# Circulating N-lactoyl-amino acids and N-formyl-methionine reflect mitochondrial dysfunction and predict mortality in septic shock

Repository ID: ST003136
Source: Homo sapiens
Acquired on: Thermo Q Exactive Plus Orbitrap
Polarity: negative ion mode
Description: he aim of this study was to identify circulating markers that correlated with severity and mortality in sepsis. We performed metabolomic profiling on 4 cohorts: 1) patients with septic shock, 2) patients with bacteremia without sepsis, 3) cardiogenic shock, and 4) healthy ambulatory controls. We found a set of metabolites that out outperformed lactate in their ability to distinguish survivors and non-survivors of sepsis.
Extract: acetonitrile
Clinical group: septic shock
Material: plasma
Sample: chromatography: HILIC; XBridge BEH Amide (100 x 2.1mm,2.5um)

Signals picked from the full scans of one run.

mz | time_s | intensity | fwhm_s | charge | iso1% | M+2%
122.025 | 675 | 8.9e4 | 14 | - | - | -
155.002 | 676 | 9.1e5 | 9 | - | - | -
74.025 | 680 | 6.5e4 | 99 | - | - | -
194.947 | 683 | 9.4e4 | 312 | - | - | -
256.950 | 687 | 5.3e4 | 227 | - | - | -
223.020 | 688 | 1.4e5 | 475 | - | - | -
155.002 | 691 | 9.5e5 | 12 | - | - | -
122.025 | 691 | 8.7e4 | 7 | - | - | -
155.002 | 700 | 8.9e5 | 9 | - | - | -
91.030 | 701 | 1.3e5 | 13 | - | - | -
191.012 | 701 | 5.5e4 | 67 | - | - | -
191.013 | 703 | 4.6e4 | 20 | - | - | -
174.947 | 704 | 3.5e5 | 332 | - | - | -
387.026 | 709 | 3.5e4 | 257 | - | - | -
155.002 | 711 | 9.2e5 | 5 | - | - | -
246.950 | 712 | 4.9e4 | 231 | - | - | -
91.030 | 713 | 1.3e5 | 14 | - | - | -
78.959 | 715 | 4.5e5 | 97 | - | - | -
155.002 | 721 | 9.2e5 | 17 | - | - | -
171.103 | 721 | 3.6e4 | 519 | - | - | -
191.012 | 730 | 5.7e4 | 18 | - | - | -
191.013 | 743 | 5.6e4 | 47 | - | - | -
155.002 | 750 | 9.4e5 | 26 | - | - | -
191.011 | 751 | 5.9e4 | 81 | - | - | -
194.902 | 753 | 4.4e4 | 7 | - | - | -
191.107 | 753 | 3.5e4 | 32 | - | - | -
155.002 | 762 | 9.1e5 | 13 | - | - | -
252.924 | 762 | 1.2e5 | 146 | - | - | -
116.972 | 765 | 3.5e4 | 9 | - | - | -
91.030 | 766 | 1.1e5 | 17 | - | - | -
155.002 | 774 | 9.8e5 | 7 | - | - | -
74.025 | 775 | 6.2e4 | 21 | - | - | -
91.030 | 776 | 1.0e5 | 8 | - | - | -
116.972 | 786 | 3.7e4 | 29 | - | - | -
91.030 | 790 | 1.1e5 | 11 | - | - | -
155.002 | 796 | 9.8e5 | 22 | - | - | -
143.916 | 797 | 1.9e5 | 114 | - | - | -
91.030 | 800 | 1.0e5 | 9 | - | - | -
135.030 | 800 | 7.2e4 | 7 | - | - | -
74.025 | 804 | 5.4e4 | 20 | - | - | -
234.914 | 805 | 7.9e4 | 209 | - | - | -
312.891 | 813 | 4.2e4 | 41 | - | - | -
191.013 | 814 | 3.4e4 | 25 | - | - | -
255.881 | 816 | 6.4e4 | 92 | - | - | -
74.025 | 816 | 5.0e4 | 9 | - | - | -
351.870 | 816 | 3.7e4 | 58 | - | - | -
195.906 | 818 | 9.3e5 | 81 | - | - | -
99.926 | 818 | 9.2e4 | 112 | - | - | -
272.883 | 820 | 9.0e5 | 81 | - | - | -
350.861 | 820 | 1.6e5 | 79 | - | - | -
273.891 | 821 | 1.6e5 | 91 | - | - | -
91.030 | 821 | 1.2e5 | 8 | - | - | -
351.859 | 822 | 3.8e4 | 64 | - | - | -
192.911 | 824 | 2.9e5 | 83 | - | - | -
273.883 | 824 | 1.8e5 | 79 | - | - | -
274.881 | 824 | 7.9e4 | 83 | - | - | -
284.920 | 824 | 7.4e4 | 71 | - | - | -
194.898 | 824 | 4.2e4 | 29 | - | - | -
195.913 | 824 | 3.6e4 | 60 | - | - | -
330.902 | 824 | 3.4e4 | 54 | - | - | -
74.025 | 825 | 5.7e4 | 14 | - | - | -
116.972 | 826 | 3.9e4 | 24 | - | - | -
196.903 | 828 | 2.3e5 | 75 | - | - | -
114.934 | 828 | 1.8e5 | 76 | - | - | -
117.929 | 833 | 4.0e5 | 83 | - | - | -
194.915 | 833 | 4.0e4 | 72 | - | - | -
197.903 | 833 | 3.5e4 | 77 | - | - | -
166.984 | 834 | 5.7e5 | 283 | - | - | -
118.927 | 834 | 9.4e4 | 77 | - | - | -
196.910 | 834 | 7.8e4 | 69 | - | - | -
135.030 | 834 | 7.2e4 | 5 | - | - | -
270.889 | 834 | 4.8e4 | 77 | - | - | -
135.030 | 839 | 7.5e4 | 72 | - | - | -
234.976 | 839 | 6.9e4 | 125 | - | - | -
194.899 | 839 | 4.3e4 | 17 | - | - | -
194.897 | 839 | 3.6e4 | 31 | - | - | -
232.979 | 841 | 6.4e5 | 165 | - | - | -
74.025 | 841 | 6.3e4 | 5 | - | - | -
217.003 | 841 | 3.6e4 | 63 | - | - | -
292.946 | 845 | 1.9e5 | 147 | - | - | -
132.020 | 845 | 6.3e4 | 453 | - | - | -
370.869 | 845 | 6.2e4 | 75 | 1 | 26 | 19
90.010 | 846 | 1.3e5 | 67 | - | - | -
199.007 | 846 | 1.1e5 | 155 | - | - | -
364.889 | 846 | 4.5e4 | 98 | - | - | -
293.176 | 847 | 3.8e5 | 10 | 1 | 18 | -
100.004 | 847 | 8.5e4 | 507 | - | - | -
467.141 | 847 | 5.1e4 | 12 | 1 | 22 | -
116.972 | 847 | 3.8e4 | 20 | - | - | -
91.030 | 848 | 1.9e5 | 26 | - | - | -
248.973 | 848 | 1.4e5 | 24 | - | - | -
92.975 | 848 | 3.4e4 | 238 | - | - | -
304.928 | 851 | 1.2e5 | 86 | - | - | -
99.009 | 851 | 4.8e4 | 253 | - | - | -
265.148 | 852 | 1.3e5 | 5 | - | - | -
199.170 | 852 | 8.6e4 | 9 | - | - | -
124.040 | 852 | 6.9e4 | 517 | - | - | -
222.968 | 852 | 5.1e4 | 95 | - | - | -
325.184 | 854 | 1.9e5 | 7 | 1 | 21 | -
115.040 | 854 | 1.7e5 | 520 | - | - | -
